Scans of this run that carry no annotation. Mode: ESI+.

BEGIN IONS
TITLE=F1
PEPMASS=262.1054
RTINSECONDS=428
56.9680 22
71.9562 8
82.9816 6
84.0438 19
84.0480 4
86.0199 13
86.0967 42
112.9900 5
121.9899 29
122.0273 5
124.0427 5
130.0126 16
131.0025 31
132.1056 11
140.0022 8
140.0355 8
170.0453 46
197.1303 42
235.0765 11
253.0893 100
253.1110 11
262.1068 33
END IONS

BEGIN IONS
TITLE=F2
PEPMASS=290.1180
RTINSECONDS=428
103.0514 38
107.0538 21
121.0681 7
124.0409 23
128.0576 19
131.0695 16
137.0298 16
140.9622 12
156.0804 13
168.0769 7
168.0885 9
169.0803 73
170.0901 18
170.1053 9
171.0981 100
181.0788 46
182.0979 14
183.0924 9
216.0913 25
217.0996 65
242.0938 21
290.1220 17
END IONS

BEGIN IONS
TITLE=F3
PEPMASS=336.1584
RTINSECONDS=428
77.0411 12
91.0566 11
93.0713 8
103.0546 9
121.0648 54
146.0934 3
156.0775 10
166.0624 6
168.0793 4
184.0761 27
185.0825 27
186.0893 3
198.0830 2
198.0967 6
212.0617 2
216.1012 80
336.1594 100
END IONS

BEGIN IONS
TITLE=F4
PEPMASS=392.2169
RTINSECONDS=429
70.0673 100
84.0440 4
86.0962 19
134.0683 5
136.0800 8
149.0223 58
150.0250 32
166.0898 8
181.0999 11
182.0818 4
183.1507 92
195.0702 8
209.0921 21
211.1320 19
211.1467 46
212.0639 11
218.0746 24
219.0841 13
233.1307 9
263.1424 11
295.1708 11
392.2220 12
END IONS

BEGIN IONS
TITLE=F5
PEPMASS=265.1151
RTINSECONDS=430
55.0601 9
73.0651 3
91.0541 6
100.9876 9
152.0289 47
167.0710 8
173.0644 18
265.1120 100
END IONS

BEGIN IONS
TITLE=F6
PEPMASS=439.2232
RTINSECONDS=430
196.0945 100
197.0983 86
227.0818 4
235.0879 8
236.0951 8
245.1105 16
259.1062 5
265.1127 26
266.1176 56
307.1378 5
331.1046 17
345.1286 5
375.1457 19
377.1418 14
377.1989 11
381.1101 15
391.1248 12
403.1256 4
409.1348 28
421.1122 6
421.1774 5
421.1921 5
END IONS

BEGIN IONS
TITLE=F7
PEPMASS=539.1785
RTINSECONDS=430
139.9788 3
155.9662 3
168.0117 2
179.1163 4
197.1343 2
207.1160 3
251.0392 2
251.0569 10
261.0122 2
279.0396 7
281.0577 3
297.0535 47
362.0814 3
366.1690 6
392.1324 3
475.1709 5
485.1443 4
503.1535 100
521.1542 9
521.1861 9
END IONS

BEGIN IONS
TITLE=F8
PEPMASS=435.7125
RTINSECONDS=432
86.0959 73
87.0979 23
97.9906 27
128.1054 54
132.1024 38
152.0382 33
166.0490 45
168.0728 32
197.1287 49
198.1288 25
212.0586 100
213.0609 26
243.1360 84
244.1239 33
253.0726 23
263.0660 64
322.1122 22
334.1585 26
385.1535 43
385.1701 57
386.1695 45
393.1915 49
END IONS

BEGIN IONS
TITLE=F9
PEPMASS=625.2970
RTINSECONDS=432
86.0974 4
129.0691 4
132.1027 10
197.1255 31
235.0636 4
243.1341 48
253.0882 5
263.0584 2
263.0702 8
281.0825 11
338.1503 8
383.1536 5
383.1804 3
394.1596 4
452.0730 3
459.2003 3
487.1811 100
504.2060 9
504.2295 2
505.0586 3
505.1927 82
523.2026 59
END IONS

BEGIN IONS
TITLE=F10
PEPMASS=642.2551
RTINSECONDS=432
172.9998 11
183.0346 21
199.0491 14
241.0619 48
268.1279 14
295.0734 11
310.0796 18
310.1306 92
313.1217 22
320.1085 22
336.1010 15
338.0889 20
348.1143 9
363.1347 11
364.1326 21
379.1516 26
382.1108 19
400.1276 100
407.1366 10
407.1549 25
451.1436 52
469.1523 71
END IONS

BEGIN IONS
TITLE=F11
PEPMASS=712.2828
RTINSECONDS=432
251.0517 6
279.0426 10
281.0588 15
297.0556 30
311.0898 5
338.0898 14
365.1068 5
365.1339 4
380.1524 5
390.1488 6
406.1360 7
408.1519 64
452.1471 84
470.1542 64
477.1810 5
503.1594 100
521.1682 42
523.1959 6
539.1823 10
539.2057 6
694.2689 13
712.2795 4
END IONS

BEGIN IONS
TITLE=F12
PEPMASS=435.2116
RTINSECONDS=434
84.0463 15
86.0973 42
97.9910 21
128.1062 36
132.1036 34
138.0180 10
152.0386 24
166.0546 13
168.0688 20
170.0496 12
197.1289 56
212.0601 100
230.0710 20
243.1336 66
253.0821 13
263.0691 42
272.0826 9
281.0817 37
322.1165 21
385.1629 76
392.1743 16
392.1915 11
END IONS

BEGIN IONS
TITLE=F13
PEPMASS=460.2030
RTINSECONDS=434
84.0461 3
86.0940 3
167.0425 5
179.1144 2
207.1141 10
218.0750 54
241.0629 6
241.1023 5
251.0798 3
269.0891 8
287.0981 25
308.1156 33
319.1602 2
354.1720 3
394.2014 6
414.1985 10
422.1832 100
424.1776 7
440.1724 9
442.1949 21
END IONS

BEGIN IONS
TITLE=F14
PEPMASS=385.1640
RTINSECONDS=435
55.0573 7
57.0365 3
73.0647 8
75.0437 4
81.9659 3
97.9898 19
125.0293 3
131.0770 2
138.0234 9
147.1018 14
149.0858 4
152.0377 29
166.0526 19
168.0698 23
170.0481 5
183.1038 2
212.0572 100
221.1353 4
230.0710 11
272.0833 9
297.1410 13
385.1650 47
END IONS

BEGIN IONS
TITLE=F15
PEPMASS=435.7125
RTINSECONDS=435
86.0970 32
128.1121 20
129.1074 7
132.1060 22
138.0203 10
152.0350 14
166.0509 8
174.1211 15
197.1188 8
197.1292 55
198.1412 16
206.0040 34
212.0532 100
243.1368 25
244.1421 41
263.0723 43
281.0764 39
323.1016 11
385.1595 29
392.1618 17
393.1847 23
418.1548 24
END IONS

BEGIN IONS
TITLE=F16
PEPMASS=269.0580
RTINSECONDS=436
55.9385 8
70.9603 31
72.0847 7
72.9377 15
113.9626 100
115.9759 13
128.1096 14
129.9539 5
131.9753 22
132.0830 9
141.9723 7
153.9955 5
154.9787 3
156.0118 18
166.1147 11
177.0130 8
182.0233 14
182.0357 8
184.0418 8
186.0561 11
END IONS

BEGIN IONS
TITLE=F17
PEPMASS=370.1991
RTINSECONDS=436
57.0709 4
85.0577 5
85.0638 13
86.1003 12
128.0744 9
128.1032 3
156.0814 24
159.1049 53
180.0735 10
196.0927 96
197.0954 100
197.1147 25
209.1271 4
257.1212 4
END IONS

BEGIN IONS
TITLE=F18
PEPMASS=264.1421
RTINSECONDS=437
56.9681 3
70.0669 100
71.0620 6
71.0713 38
84.0489 17
86.0172 3
86.1023 10
98.9782 4
104.0137 11
104.0576 7
117.0630 8
121.0837 28
134.0618 13
190.9969 5
207.0226 8
221.9835 11
END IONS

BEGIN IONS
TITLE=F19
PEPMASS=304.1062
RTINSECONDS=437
69.0710 3
72.0847 3
81.9621 2
84.9921 5
96.9952 4
97.9932 42
99.9493 2
111.0171 3
111.1175 6
122.0344 6
128.0601 3
136.0002 3
138.0246 5
150.0233 4
152.0401 33
166.0538 19
168.0725 16
188.0660 2
212.0608 100
230.0757 9
286.1170 4
304.1056 8
END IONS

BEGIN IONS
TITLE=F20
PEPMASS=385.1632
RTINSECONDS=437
55.0562 4
57.0365 7
73.0678 15
75.0423 3
75.0482 6
97.9916 18
122.0228 4
131.0713 6
147.1000 27
149.0793 5
152.0379 16
166.0508 11
168.0681 24
212.0583 100
212.1082 4
221.1270 4
221.1390 4
230.0679 6
270.0764 4
272.0840 14
297.1452 12
385.1622 58
END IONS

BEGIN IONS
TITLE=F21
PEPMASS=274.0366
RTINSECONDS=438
55.9388 9
72.0458 3
84.0457 3
86.0951 23
88.0772 6
97.9894 9
113.9602 46
114.9449 10
128.1033 10
152.0352 19
168.0740 20
171.0270 8
173.0564 6
188.0415 19
196.0946 9
201.0490 100
212.0562 18
END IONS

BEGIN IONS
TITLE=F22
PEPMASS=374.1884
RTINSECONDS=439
72.0833 64
86.1003 100
87.0424 11
96.0440 8
99.0476 8
131.0009 14
132.1005 33
134.0136 9
145.0741 42
169.1322 32
177.0487 16
185.1670 14
211.1350 12
212.0634 18
253.9685 26
264.0799 33
268.0046 33
269.9720 13
271.1466 27
287.0201 21
356.0924 31
374.1929 24
END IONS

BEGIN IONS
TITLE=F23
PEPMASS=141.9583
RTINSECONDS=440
55.0570 26
55.9378 79
56.9453 100
56.9655 19
56.9804 34
57.9384 8
68.9369 4
72.9388 32
77.0361 20
79.0569 13
81.0780 41
96.0774 20
97.9686 40
100.9326 30
END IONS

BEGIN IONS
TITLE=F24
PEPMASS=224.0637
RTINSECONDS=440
53.0427 2
72.0782 3
73.0484 9
75.0289 3
81.0348 4
108.9739 3
115.9997 2
118.9180 2
120.0000 4
134.0166 5
137.9601 3
161.9533 8
163.1029 4
163.9742 2
164.9818 10
165.9861 10
189.9793 8
190.9989 21
191.0130 3
192.0015 85
207.0298 10
208.0298 100
END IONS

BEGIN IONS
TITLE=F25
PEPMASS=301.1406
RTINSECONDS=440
70.0685 32
84.0484 4
91.0569 17
97.9930 18
103.0546 5
116.0686 19
144.1014 45
167.0602 11
173.1070 6
182.0915 24
202.0513 19
207.0894 19
211.0522 39
283.0853 30
283.1221 7
301.1427 100
END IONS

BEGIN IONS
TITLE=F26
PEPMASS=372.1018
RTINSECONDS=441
73.0483 28
74.0450 5
84.0465 8
96.0436 5
144.0360 6
152.1096 23
157.1111 6
175.1149 11
179.9656 10
223.9346 12
248.9925 19
249.9939 33
250.9703 30
251.9640 31
265.9962 8
266.0241 34
266.9964 38
267.9999 100
282.0520 30
354.1911 18
354.2187 54
356.0701 49
END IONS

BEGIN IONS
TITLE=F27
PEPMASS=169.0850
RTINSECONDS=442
51.0273 20
53.0035 10
56.9435 4
63.0220 4
65.0406 56
67.0579 63
69.0387 12
70.0680 20
77.0407 4
79.0565 40
81.0712 26
85.0344 13
89.0426 9
93.0396 37
95.0143 5
95.0878 37
115.0538 100
123.0819 16
141.0578 6
167.0764 12
END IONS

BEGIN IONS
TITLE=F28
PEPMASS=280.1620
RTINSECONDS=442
65.0371 2
93.0317 15
120.0794 7
121.0252 7
121.0350 3
122.0352 9
122.0632 4
130.9968 3
149.0206 91
150.0268 100
172.0472 3
190.0452 7
201.0552 22
202.0525 22
END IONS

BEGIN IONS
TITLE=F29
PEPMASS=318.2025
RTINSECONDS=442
54.8920 4
55.0565 18
60.0468 15
72.0821 87
86.0972 36
128.1033 5
132.1018 39
141.1039 5
142.0839 6
159.0912 4
159.1117 36
169.0963 5
173.1273 28
175.0540 7
183.1077 4
187.1063 29
198.0847 5
201.1227 18
219.1319 100
229.1103 5
272.0885 8
318.1991 5
END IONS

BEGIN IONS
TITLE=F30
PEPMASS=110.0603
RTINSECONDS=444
53.0418 18
55.0569 10
55.9384 17
55.9429 2
65.0394 5
67.0427 100
80.0514 87
81.9314 5
81.9403 5
82.0640 30
END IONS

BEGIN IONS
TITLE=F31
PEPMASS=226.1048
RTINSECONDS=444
65.0422 4
113.0185 28
180.1057 7
193.9976 52
208.1007 15
210.0232 42
226.1024 100
END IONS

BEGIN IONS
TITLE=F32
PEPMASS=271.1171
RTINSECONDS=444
55.0566 4
77.0351 2
86.0989 4
91.0549 5
94.0394 2
98.9774 2
122.0386 14
126.0911 13
131.0485 5
137.0594 100
154.0603 6
154.0885 10
167.0800 3
171.0546 6
179.0725 18
183.1272 5
END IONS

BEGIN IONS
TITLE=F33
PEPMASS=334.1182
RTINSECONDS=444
83.9777 4
84.0417 9
91.0486 6
97.0034 14
103.0578 12
116.0679 17
120.0802 49
124.0427 21
152.0360 12
163.9138 8
166.0928 4
170.0483 88
188.0531 9
189.0862 6
191.1181 24
197.9556 7
214.0785 43
231.1136 7
232.0886 7
242.0722 100
288.1759 8
334.1169 23
END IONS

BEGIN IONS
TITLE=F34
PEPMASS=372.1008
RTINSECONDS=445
70.0671 8
73.0463 24
74.0512 8
102.0677 15
163.0586 12
183.0869 9
207.0297 14
208.0540 9
222.9317 19
249.9914 26
250.9623 9
250.9717 19
251.9645 76
267.0006 39
267.9998 100
269.9860 24
282.0398 21
282.0550 38
354.2041 12
355.1060 37
356.0697 58
372.0993 9
END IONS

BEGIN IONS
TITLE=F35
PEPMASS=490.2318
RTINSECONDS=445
70.0672 21
71.0670 8
84.0483 3
102.0577 2
116.0685 5
120.0775 15
121.0822 5
217.1311 8
218.1353 18
234.0721 3
234.0881 16
245.1135 73
246.1125 41
246.1262 24
248.0958 5
280.0813 6
280.0961 11
377.1133 9
377.1376 100
377.1902 6
393.1898 9
END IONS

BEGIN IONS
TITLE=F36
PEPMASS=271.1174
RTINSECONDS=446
51.0261 3
55.0564 7
94.0436 3
98.0921 6
122.0354 14
126.0919 17
129.0594 7
132.0538 7
136.0751 13
137.0592 100
151.0768 12
154.0861 24
175.0784 17
END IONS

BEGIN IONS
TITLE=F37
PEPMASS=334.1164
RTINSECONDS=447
56.9651 9
70.0674 11
77.0371 6
84.0463 17
86.0971 7
103.0559 7
116.0695 14
120.0799 100
124.0447 11
140.0431 16
166.0832 10
170.0472 79
186.0842 7
188.0528 12
191.1145 16
214.0745 74
231.1100 42
242.0721 69
260.0761 6
262.0936 18
316.1044 6
334.1213 30
END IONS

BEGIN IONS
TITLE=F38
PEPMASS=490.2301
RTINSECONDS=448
70.0668 5
120.0808 1
129.0626 1
217.1335 2
218.1330 1
234.0745 2
234.0883 1
245.1121 22
245.1415 1
246.1176 22
262.0833 6
280.0908 15
280.1254 4
304.1802 1
359.1335 1
360.1104 1
377.1419 17
377.1909 1
490.2260 100
END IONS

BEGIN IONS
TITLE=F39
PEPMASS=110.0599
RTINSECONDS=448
51.0231 6
53.0381 4
55.9368 12
59.9331 3
67.0434 100
77.0439 5
79.0556 7
80.0512 68
81.0574 11
81.9352 8
82.0646 8
END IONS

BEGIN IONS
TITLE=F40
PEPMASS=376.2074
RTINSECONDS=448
69.0706 3
72.0457 22
72.0829 21
76.0414 4
84.0787 4
86.0987 3
98.1004 6
118.0512 28
132.0977 2
144.1024 34
145.0580 9
149.0242 4
170.0447 5
197.1078 2
205.1209 5
217.1192 100
231.1705 5
245.1110 25
259.1203 6
261.1206 3
358.1164 8
376.2106 15
END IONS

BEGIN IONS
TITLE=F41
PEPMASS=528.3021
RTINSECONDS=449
70.0646 14
84.0457 9
86.0971 3
101.0664 13
116.0673 11
144.1039 100
169.0598 17
226.1128 15
226.1223 30
227.1138 15
240.0681 5
244.1254 16
245.1215 5
257.1676 11
257.1889 24
257.2027 16
285.1678 17
413.2442 72
528.3030 23
END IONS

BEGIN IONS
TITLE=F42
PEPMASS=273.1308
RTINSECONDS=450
55.9427 19
70.0604 3
72.0787 5
72.9385 3
77.0383 8
84.0786 12
103.0516 3
182.1103 9
195.0919 9
273.1271 100
END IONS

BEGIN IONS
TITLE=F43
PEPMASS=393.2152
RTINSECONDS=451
55.0575 7
70.0628 15
70.0718 8
72.0824 27
77.0414 12
86.0969 19
116.0695 7
120.0794 100
136.0816 16
163.0810 4
177.1007 71
189.1190 55
205.0989 43
248.1445 5
261.1091 27
279.1335 11
279.1535 6
280.1324 70
335.0967 18
END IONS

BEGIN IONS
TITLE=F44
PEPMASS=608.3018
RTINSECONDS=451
70.0675 16
84.0432 18
144.0980 21
144.1096 12
146.0849 31
181.1049 24
191.0805 27
209.0907 42
240.0956 20
240.1107 25
254.1382 15
255.1279 10
257.1132 26
337.1442 50
337.1622 18
354.1701 72
366.1718 18
400.2250 13
465.1919 21
465.2141 100
608.2945 24
608.3049 24
END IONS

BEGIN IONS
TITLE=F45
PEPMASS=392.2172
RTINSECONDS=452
70.0668 45
71.0868 3
84.0450 3
86.0970 14
91.0555 5
136.0793 7
139.0537 8
149.0236 43
150.0299 13
165.0451 2
167.0810 3
182.0793 13
183.1499 13
183.1605 2
197.0701 7
199.0602 5
211.1469 8
214.0859 2
214.1008 2
253.1145 3
260.1075 7
279.1314 100
END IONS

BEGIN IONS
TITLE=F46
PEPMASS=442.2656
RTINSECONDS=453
70.0630 16
70.0692 22
87.0595 3
95.0556 9
117.1010 7
129.0649 4
141.0996 4
183.1382 9
183.1535 9
212.0442 19
229.1527 100
229.1727 25
309.1398 17
340.1181 12
442.2626 20
END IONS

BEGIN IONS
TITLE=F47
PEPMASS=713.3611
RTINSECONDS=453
70.0670 6
147.0774 3
198.1114 1
198.1293 2
217.1316 4
226.1178 12
227.1033 2
244.1260 27
244.1470 2
245.1286 9
288.0500 3
342.1872 2
354.1782 4
355.1647 4
442.2514 3
452.2247 12
469.2415 28
470.2343 12
470.2564 1
567.3127 1
616.3445 2
713.3601 100
END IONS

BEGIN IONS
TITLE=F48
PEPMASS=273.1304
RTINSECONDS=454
55.9343 6
65.0412 7
81.0728 5
91.0609 18
136.1048 13
153.0679 3
180.0026 14
227.0671 36
273.1281 100
END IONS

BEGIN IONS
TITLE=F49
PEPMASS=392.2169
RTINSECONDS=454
70.0668 41
84.0476 2
86.0964 2
120.0787 5
136.0776 13
149.0248 33
150.0263 15
165.0475 4
167.0337 6
182.0748 6
183.1467 16
211.1327 12
214.0979 8
279.1320 100
374.1534 5
392.2148 48
END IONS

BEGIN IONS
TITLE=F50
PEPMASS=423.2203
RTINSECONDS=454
70.0688 17
72.0769 7
84.0457 2
84.0845 12
120.0811 12
173.1282 14
177.0963 11
201.1208 13
213.1224 49
220.0690 4
223.1028 18
223.1092 8
240.1076 4
324.1402 10
405.2040 62
423.2142 100
END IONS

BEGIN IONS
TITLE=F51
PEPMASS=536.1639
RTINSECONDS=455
70.0663 2
145.1058 9
147.0689 15
181.0710 3
198.0906 3
221.0864 15
248.9911 27
265.0037 12
265.0179 22
281.0518 100
324.9935 18
326.9740 22
333.1028 13
341.0194 23
415.0327 30
415.0567 15
419.1885 20
503.1110 33
536.1690 17
END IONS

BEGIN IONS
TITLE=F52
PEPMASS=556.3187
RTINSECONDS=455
70.0686 1
84.0793 1
163.0372 5
163.0450 3
191.0632 3
209.0862 3
212.1111 3
248.1245 11
249.1276 4
319.1982 8
321.1714 3
394.2866 11
556.3209 100
END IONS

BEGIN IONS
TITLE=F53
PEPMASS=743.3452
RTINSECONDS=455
86.1008 4
132.1028 32
195.0822 10
213.0777 3
213.0916 8
241.0786 2
241.0904 10
243.1382 17
354.1520 2
354.1719 4
372.1786 100
549.1594 10
743.3346 25
END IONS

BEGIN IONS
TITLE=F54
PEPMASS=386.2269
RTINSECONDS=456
70.0677 34
84.0756 3
84.0858 18
86.0990 6
98.0963 7
116.0695 4
130.0826 59
144.0976 26
147.0469 6
193.0943 5
209.0893 5
212.9866 10
215.1353 34
227.1427 14
229.1553 100
254.0528 8
255.1273 13
255.1407 35
273.1674 11
294.1372 11
368.1270 3
386.2229 10
END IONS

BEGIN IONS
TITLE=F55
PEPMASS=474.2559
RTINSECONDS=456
70.0680 11
72.0829 15
130.0473 17
141.0670 31
144.1003 12
157.1035 9
187.0697 72
216.1080 15
223.0981 23
226.0799 15
227.0739 15
231.1680 25
241.1207 45
244.0878 30
280.1306 38
297.1534 35
298.1350 35
315.1634 47
325.1419 23
343.1625 100
343.1850 9
474.2614 82
END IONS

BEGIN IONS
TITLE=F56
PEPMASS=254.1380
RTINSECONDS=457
69.0365 10
70.0673 100
77.0383 61
93.0581 61
104.0418 26
121.9884 14
131.0551 58
134.0594 29
140.0047 60
149.9187 15
236.1104 39
236.1356 87
END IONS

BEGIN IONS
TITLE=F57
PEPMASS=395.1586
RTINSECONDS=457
103.0517 10
132.0765 14
133.0832 11
178.0953 8
233.1316 10
236.0637 14
260.0965 5
282.0696 37
282.0823 24
359.1681 18
395.1529 100
END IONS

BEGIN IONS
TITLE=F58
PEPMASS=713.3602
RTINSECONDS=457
70.0675 3
115.0935 1
130.0489 2
147.0806 2
198.1232 4
209.0954 1
217.1321 5
226.1194 7
227.1034 5
244.1284 30
245.1253 7
342.1705 2
442.2458 1
452.2365 1
458.2209 1
469.2374 12
469.2659 3
470.2293 8
470.2633 2
616.3146 7
711.0729 4
713.3595 100
END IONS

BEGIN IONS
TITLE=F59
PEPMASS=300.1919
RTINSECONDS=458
55.0607 3
56.0506 4
56.9655 2
70.0666 67
84.0454 40
86.0947 3
116.0691 6
144.1024 100
154.0963 14
181.0907 11
181.1021 34
205.9990 4
209.0947 80
212.1636 4
253.1602 9
255.1318 75
282.0436 17
284.0507 13
END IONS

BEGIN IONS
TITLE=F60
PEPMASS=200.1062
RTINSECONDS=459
72.9347 4
115.0607 6
126.0915 4
128.0614 9
128.9449 6
139.0461 6
139.0587 9
141.0677 4
154.0633 13
156.0831 24
157.0668 18
157.0818 9
167.0746 12
167.0820 5
168.0755 9
170.0613 6
171.0751 4
172.0714 4
183.0613 21
184.0748 35
185.0814 100
200.1055 89
END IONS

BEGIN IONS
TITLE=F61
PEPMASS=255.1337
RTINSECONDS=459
56.0527 7
70.0672 100
84.0458 60
144.1026 58
181.0981 30
209.0931 12
237.1003 3
255.1327 10
END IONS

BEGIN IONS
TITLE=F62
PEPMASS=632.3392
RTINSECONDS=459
70.0673 5
84.0449 4
101.0748 7
120.0835 7
130.0485 7
147.0786 13
208.1078 4
226.1245 2
233.1644 13
244.1301 100
261.1644 10
278.1842 2
354.1606 3
354.1721 3
355.1483 4
355.1636 4
371.2216 3
372.1766 12
389.2112 28
596.1671 4
632.3372 65
END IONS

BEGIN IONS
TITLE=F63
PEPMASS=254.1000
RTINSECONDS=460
54.9874 4
56.9655 12
67.9828 26
70.0670 100
84.0459 39
91.0508 15
121.9869 18
121.9976 24
124.0013 18
124.0154 6
136.0047 19
138.0234 25
140.0007 66
185.0187 51
194.1214 30
208.0764 15
223.0498 8
238.0847 25
END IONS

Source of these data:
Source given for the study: vinegar
Instrument: Agilent 5977B,  TripleTOF5600
Material: commercial vinegar
Dataset: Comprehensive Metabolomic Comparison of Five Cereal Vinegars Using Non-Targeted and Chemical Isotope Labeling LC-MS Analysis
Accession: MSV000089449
